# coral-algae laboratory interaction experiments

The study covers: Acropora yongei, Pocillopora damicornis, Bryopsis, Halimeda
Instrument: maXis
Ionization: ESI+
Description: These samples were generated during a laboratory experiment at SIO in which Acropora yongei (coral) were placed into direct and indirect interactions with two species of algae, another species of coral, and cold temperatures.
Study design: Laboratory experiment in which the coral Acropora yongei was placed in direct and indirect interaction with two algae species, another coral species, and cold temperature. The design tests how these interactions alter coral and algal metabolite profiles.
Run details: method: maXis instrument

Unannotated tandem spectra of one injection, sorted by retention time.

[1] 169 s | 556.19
126.46 319
136.06 999
137.06 271
263.89 287
354.20 239
360.86 276
428.81 308
448.16 229
458.82 303
474.28 234
483.80 239
508.28 239
521.08 287
536.80 292

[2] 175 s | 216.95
140.92 605
158.57 408
158.93 848
161.96 427
164.92 756
165.42 579
165.92 401
173.93 743
183.94 388
191.95 565
192.93 388
198.93 999
213.93 394
216.94 519

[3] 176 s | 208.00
73.54 337
93.12 368
104.96 556
116.94 368
120.96 999
124.42 325
138.97 837
138.98 312
140.96 368
166.96 350
174.95 425
174.99 475
178.00 337
194.91 493

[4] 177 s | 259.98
106.96 378
133.98 443
180.41 390
180.92 615
194.91 715
198.93 999
200.92 497
208.93 449
215.89 372
216.95 603
226.92 402
232.87 402
234.94 431
236.94 526

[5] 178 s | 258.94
136.94 171
138.97 227
148.38 204
189.94 182
194.91 344
194.95 168
197.10 174
198.93 999
199.93 243
200.92 271
216.94 434
234.95 224
236.96 238
239.94 224

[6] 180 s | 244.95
172.92 430
177.89 416
179.46 534
186.90 416
194.45 458
194.91 562
195.42 479
195.43 451
202.91 409
207.99 555
212.93 999
213.41 479
230.94 624
231.93 409

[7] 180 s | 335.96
194.91 243
215.90 281
225.89 235
252.86 235
273.87 256
276.91 999
278.91 327
279.90 302
290.89 273
290.89 336
294.92 323
299.92 327
303.87 248
317.93 500

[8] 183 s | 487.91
186.09 230
309.85 244
314.85 350
332.86 357
350.87 254
355.48 213
388.44 206
392.83 659
394.82 209
410.84 374
428.85 999
429.85 625
430.84 285
446.88 254

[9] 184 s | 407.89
212.92 558
224.93 491
260.89 633
319.19 566
328.90 999
329.87 500
337.91 524
351.89 575
358.87 608
359.86 508
367.18 558
368.88 741
377.84 524
378.36 566

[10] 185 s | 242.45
100.99 513
117.97 504
134.95 716
142.97 530
156.44 539
156.94 911
183.08 566
185.90 539
194.91 513
203.93 804
204.42 530
212.92 530
221.93 707
230.94 999

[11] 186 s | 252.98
140.92 100
158.93 137
180.92 168
198.93 999
199.93 192
200.93 132
216.94 604
217.94 95
218.94 99
230.93 113
234.95 379
235.94 132
236.96 116
252.96 100

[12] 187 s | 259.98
76.93 336
115.97 327
126.53 346
155.92 307
173.93 292
174.44 292
194.92 351
196.91 448
198.93 833
200.92 375
203.91 322
216.94 999
217.94 458
236.95 292
